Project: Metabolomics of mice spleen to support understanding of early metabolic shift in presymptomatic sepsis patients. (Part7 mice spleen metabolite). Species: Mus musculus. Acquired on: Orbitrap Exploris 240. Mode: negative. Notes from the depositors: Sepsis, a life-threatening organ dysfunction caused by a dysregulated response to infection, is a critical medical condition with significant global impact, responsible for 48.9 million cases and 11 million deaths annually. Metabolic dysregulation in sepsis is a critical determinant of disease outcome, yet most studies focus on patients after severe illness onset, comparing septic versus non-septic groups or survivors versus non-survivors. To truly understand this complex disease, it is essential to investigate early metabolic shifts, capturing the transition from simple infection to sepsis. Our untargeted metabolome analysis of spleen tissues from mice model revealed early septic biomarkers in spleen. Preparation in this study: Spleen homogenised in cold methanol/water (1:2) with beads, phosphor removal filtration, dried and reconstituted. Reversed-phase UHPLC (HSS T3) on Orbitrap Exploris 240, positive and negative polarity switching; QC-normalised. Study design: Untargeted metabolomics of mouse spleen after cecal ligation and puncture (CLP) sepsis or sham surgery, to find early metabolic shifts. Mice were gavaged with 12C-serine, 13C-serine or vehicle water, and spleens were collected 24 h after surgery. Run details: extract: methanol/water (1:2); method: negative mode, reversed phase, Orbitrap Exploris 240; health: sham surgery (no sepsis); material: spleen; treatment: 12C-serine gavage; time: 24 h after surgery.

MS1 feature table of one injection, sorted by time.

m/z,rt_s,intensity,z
320.173,332,1.7e5,-
495.050,333,1.5e5,-
371.266,333,8.2e4,-
180.034,333,3.9e4,-
436.118,334,1.9e5,-
455.932,334,1.5e5,-
318.010,334,1.3e5,-
482.124,334,1.2e5,-
321.972,334,7.8e4,-
630.866,334,7.0e4,1
351.005,334,6.4e4,-
308.007,334,6.3e4,-
421.927,334,5.7e4,-
229.937,334,5.7e4,-
294.030,334,5.6e4,-
375.225,334,5.6e4,-
601.863,334,5.5e4,-
324.914,334,5.3e4,-
232.059,334,4.9e4,-
282.007,334,4.5e4,-
465.938,334,4.2e4,-
445.904,334,3.9e4,-
523.920,334,3.4e4,-
291.942,334,2.0e5,-
254.976,334,1.5e5,-
288.937,334,1.4e5,-
355.000,334,1.4e5,-
695.312,334,1.3e5,-
377.989,334,1.3e5,-
300.963,334,1.1e5,-
312.951,334,1.1e5,-
306.999,334,1.1e5,-
697.348,334,1.1e5,-
367.960,334,9.8e4,-
290.934,334,9.4e4,-
147.045,334,9.2e4,-
322.980,334,8.4e4,-
326.992,334,7.3e4,-
253.968,334,7.0e4,-
280.041,334,6.9e4,-
422.987,334,6.6e4,-
326.911,334,6.4e4,-
426.929,334,6.4e4,-
297.939,334,6.2e4,-
532.032,334,6.1e4,-
316.963,334,5.0e4,-
332.992,334,4.4e4,-
457.933,334,4.2e4,-
311.943,334,3.8e4,-
358.976,334,3.5e4,-
325.984,334,3.5e4,-
103.920,334,3.3e4,-
371.977,335,1.5e5,-
373.974,335,8.7e4,-
244.130,335,4.7e4,-
394.981,335,3.2e4,-
553.293,336,9.0e4,2
347.037,336,4.8e4,-
599.303,336,4.4e4,-
531.315,336,1.3e5,-
485.310,336,1.3e5,-
521.287,336,9.7e4,-
133.907,336,7.6e4,-
258.146,337,7.0e4,-
267.848,337,4.6e4,-
157.872,338,1.6e5,-
209.834,338,9.9e4,-
346.047,338,7.8e4,-
240.855,338,7.2e4,-
308.864,338,6.9e4,-
283.856,338,4.3e4,-
212.882,338,4.2e4,-
124.886,338,3.2e4,-
187.861,338,1.7e5,-
257.819,338,7.1e4,-
178.880,338,3.3e4,-
421.974,339,1.1e5,-
432.003,339,8.8e4,-
185.884,339,4.6e4,-
432.160,339,3.8e4,-
170.833,340,1.3e5,-
407.194,340,1.7e5,-
317.126,340,8.6e4,-
316.036,341,1.7e5,-
306.008,341,1.5e5,-
187.109,341,1.5e5,-
341.984,341,1.0e5,-
317.045,341,6.3e4,-
343.981,341,5.8e4,-
308.005,341,5.5e4,-
285.107,341,4.3e4,-
255.822,342,8.5e4,-
275.880,342,7.0e4,-
498.785,342,3.2e4,-
197.902,343,1.9e5,-
316.188,343,1.8e5,-
231.135,343,1.2e5,-
238.875,343,9.1e4,-
199.899,343,7.7e4,-
213.873,343,6.1e4,-
189.870,343,5.4e4,-
153.913,343,5.3e4,-
611.717,343,3.1e4,-
221.842,344,1.7e5,-
293.885,344,5.9e4,-
279.906,344,5.0e4,-
143.884,344,3.8e4,-
344.183,344,3.3e4,-
389.052,344,4.9e4,-
98.907,344,4.5e4,-
252.830,344,3.1e4,-
881.513,345,1.5e5,2
904.516,345,8.2e4,2
316.801,345,6.6e4,-
143.865,345,3.6e4,-
265.877,345,3.6e4,-
273.109,346,4.9e4,-
593.311,346,1.6e5,2
279.135,346,1.3e5,-
133.907,346,7.8e4,-
265.851,346,6.7e4,-
496.790,346,3.3e4,-
195.913,346,3.3e4,-
290.115,347,5.1e4,-
358.198,347,4.4e4,-
306.992,348,1.4e5,-
332.096,348,1.1e5,-
335.034,348,1.1e5,-
271.015,348,8.0e4,-
342.968,348,6.3e4,-
325.005,348,5.4e4,-
337.034,348,4.8e4,-
331.141,348,4.4e4,-
303.096,348,4.3e4,-
393.039,348,4.2e4,-
344.866,348,4.3e4,-
240.872,348,4.1e4,-
147.942,348,3.4e4,-
374.981,349,1.6e5,-
364.953,349,1.6e5,-
247.112,349,1.5e5,-
189.858,349,1.1e5,-
385.010,349,8.9e4,-
925.029,349,5.7e4,2
230.843,349,4.1e4,-
311.974,350,6.5e4,-
286.177,350,4.5e4,-
398.183,350,3.2e4,-
245.114,350,1.7e5,-
332.032,350,1.1e5,-
322.003,350,6.5e4,-
313.971,350,4.9e4,-
355.987,351,1.9e5,-
366.016,351,1.8e5,-
348.995,351,9.3e4,-
404.006,351,8.4e4,-
130.087,351,5.7e4,-
227.104,351,5.5e4,-
458.980,351,4.5e4,-
321.018,351,4.5e4,-
259.083,351,3.3e4,-
269.112,352,2.0e5,-
164.836,352,1.7e5,-
446.980,352,1.7e5,-
456.168,352,1.6e5,-
328.994,352,1.5e5,-
303.050,352,1.4e5,-
344.051,352,1.4e5,-
414.034,352,1.4e5,-
317.094,352,1.3e5,-
359.024,352,1.2e5,-
369.037,352,1.1e5,-
329.984,352,1.0e5,-
334.023,352,9.9e4,-
202.122,352,9.0e4,-
293.018,352,9.0e4,-
157.135,352,8.0e4,-
436.951,352,6.7e4,-
292.010,352,6.5e4,-
305.045,352,5.9e4,-
363.037,352,5.4e4,-
331.083,352,5.3e4,-
514.967,352,4.9e4,-
437.024,352,4.2e4,-
158.847,352,3.9e4,-
592.911,352,3.7e4,-
233.097,352,3.3e4,-
320.023,353,1.9e5,-
330.052,353,1.7e5,-
304.130,353,1.1e5,-
168.836,353,9.1e4,-
356.000,353,8.8e4,-
357.997,353,5.0e4,-
322.020,353,4.8e4,-
471.208,354,8.4e4,-
133.907,354,6.3e4,-
393.191,354,6.0e4,-
420.211,354,3.4e4,-
161.850,354,1.3e5,-
318.110,354,1.3e5,-
163.847,354,1.1e5,-
172.830,354,8.5e4,-
187.873,354,7.8e4,-
279.084,354,6.1e4,-
165.844,354,4.4e4,-
219.863,355,1.1e5,-
129.867,355,7.8e4,-
511.793,356,8.0e4,-
228.846,356,6.0e4,-
210.885,356,5.7e4,-
298.835,356,3.9e4,-
302.136,356,2.0e5,-
284.125,356,1.4e5,-
286.177,356,1.4e5,-
276.102,356,8.6e4,-
311.107,356,7.9e4,-
223.902,356,7.5e4,-
343.130,356,5.4e4,-
174.829,356,3.6e4,-
374.078,357,1.7e5,-
364.049,357,1.7e5,1
354.021,357,1.4e5,-
356.018,357,8.0e4,-
329.081,357,5.5e4,-
246.965,357,3.4e4,-
835.432,358,1.6e5,-
538.165,358,6.1e4,-
332.146,358,9.9e4,-
358.047,358,8.6e4,-
313.049,358,7.2e4,-
380.194,358,5.0e4,-
383.994,358,4.6e4,-
348.018,358,4.3e4,-
340.836,358,3.9e4,-
241.119,359,9.1e4,-
281.112,359,6.8e4,-
721.307,360,6.1e4,-
130.087,361,1.2e5,-
267.096,361,9.6e4,-
344.031,361,8.6e4,-
345.039,361,7.7e4,-
299.034,361,5.3e4,-
413.027,361,4.1e4,-
332.125,362,8.2e4,-
875.428,362,6.3e4,-
300.193,362,5.0e4,-
308.125,363,1.2e5,-
648.354,363,9.3e4,-
357.961,363,1.4e5,-
199.109,363,1.2e5,-
359.958,363,1.0e5,-
347.089,363,9.9e4,-
594.761,363,9.4e4,2
323.981,363,8.4e4,-
228.143,363,4.0e4,-
350.021,364,2.1e5,-
293.151,364,1.8e5,-
339.992,364,1.8e5,-
375.968,364,9.7e4,-
351.029,364,9.4e4,-
377.966,364,5.8e4,-
341.000,364,4.8e4,-
692.361,365,7.1e4,2
423.037,365,9.6e4,-
413.008,365,5.6e4,-
378.039,365,4.2e4,-
376.188,366,8.6e4,1
582.290,366,7.6e4,-
444.197,367,2.0e5,-
455.069,367,1.2e5,-
465.097,367,9.8e4,-
457.065,367,6.5e4,-
475.126,367,5.7e4,-
357.251,367,7.4e4,-
346.047,367,4.1e4,-
406.050,368,1.9e5,-
396.021,368,1.4e5,-
385.993,368,7.1e4,-
288.157,368,6.9e4,-
133.907,368,5.7e4,-
227.140,368,2.1e5,-
315.117,368,1.1e5,-
274.120,368,8.9e4,-
384.969,368,7.5e4,-
386.966,368,5.6e4,-
237.101,368,3.8e4,-
360.029,369,1.6e5,-
328.092,369,1.1e5,-
337.977,369,1.1e5,-
350.172,369,9.0e4,-
396.995,369,8.0e4,-
394.011,369,7.9e4,-
271.070,369,7.7e4,-
338.984,369,7.1e4,-
417.000,369,5.3e4,-
171.012,369,5.3e4,-
629.316,369,4.9e4,-
385.977,369,4.7e4,-
428.017,369,4.2e4,-
659.322,369,3.9e4,-
293.151,370,1.5e5,-
354.021,370,1.1e5,-
366.046,370,7.6e4,-
356.018,370,7.3e4,-
346.210,370,6.7e4,-
329.081,370,5.7e4,-
319.052,370,5.6e4,-
355.028,370,4.8e4,-
357.025,370,4.3e4,-
328.073,370,3.1e4,-
361.970,371,1.0e5,-
371.999,371,9.7e4,-
334.977,371,7.9e4,-
315.927,371,7.3e4,-
142.051,371,6.3e4,-
243.033,371,4.3e4,-
148.044,371,4.2e4,-
359.974,372,1.8e5,-
389.984,372,1.6e5,-
335.034,372,1.1e5,-
399.189,372,9.7e4,-
356.004,372,9.7e4,-
391.981,372,9.6e4,-
333.107,372,8.9e4,-
416.165,372,6.2e4,-
360.981,372,5.7e4,-
338.149,372,5.4e4,-
480.964,372,4.2e4,-
145.051,372,4.0e4,-
272.162,372,1.6e5,-
129.056,372,6.6e4,-
316.152,372,5.9e4,-
259.130,372,4.4e4,-
601.767,372,3.8e4,-
790.390,374,7.3e4,1
331.141,374,5.2e4,-
261.128,375,9.6e4,-
341.183,375,3.9e4,-
213.023,375,3.3e4,-
805.925,376,1.2e5,2
525.268,376,3.2e4,-
301.081,377,5.6e4,-
164.072,377,4.5e4,-
775.820,377,3.2e4,-
311.943,378,1.1e5,-
301.914,378,7.2e4,-
273.146,378,4.8e4,-
300.193,378,6.7e4,-
394.903,378,5.0e4,-
343.148,379,2.1e5,-
387.056,379,1.7e5,-
372.083,379,1.6e5,-
318.044,379,1.6e5,-
442.066,379,1.5e5,-
397.068,379,1.4e5,-
377.027,379,1.3e5,-
345.125,379,1.3e5,-
362.054,379,1.3e5,-
475.011,379,1.2e5,-
365.130,379,9.7e4,-
370.084,379,8.2e4,-
321.049,379,7.5e4,-
432.037,379,7.3e4,-
358.014,379,6.7e4,-
358.083,379,6.5e4,-
333.077,379,6.1e4,-
465.055,379,5.3e4,-
542.999,379,4.9e4,-
352.025,379,4.6e4,-
379.024,379,3.9e4,-
336.169,379,3.7e4,-
293.151,380,1.9e5,-
727.336,380,1.3e5,2
267.081,380,1.5e5,-
834.402,380,5.2e4,-
290.115,381,1.3e5,-
165.019,381,1.2e5,-
691.817,381,9.2e4,2
130.875,381,4.4e4,-
626.321,382,4.6e4,-
317.126,382,1.2e5,-
679.822,382,1.1e5,2
398.034,382,7.2e4,-
408.063,382,5.6e4,-
121.029,382,5.4e4,-
327.135,383,1.6e5,-
402.178,383,1.2e5,-
648.301,383,9.4e4,2
755.868,383,7.9e4,-
331.141,383,6.3e4,-
260.104,383,4.4e4,-
293.114,384,6.6e4,-
709.859,384,1.1e5,2
772.845,384,6.8e4,2
313.100,385,1.7e5,-
340.118,385,1.2e5,-
304.130,385,9.3e4,-
366.011,385,8.7e4,-
315.096,385,5.9e4,-
133.907,385,5.9e4,-
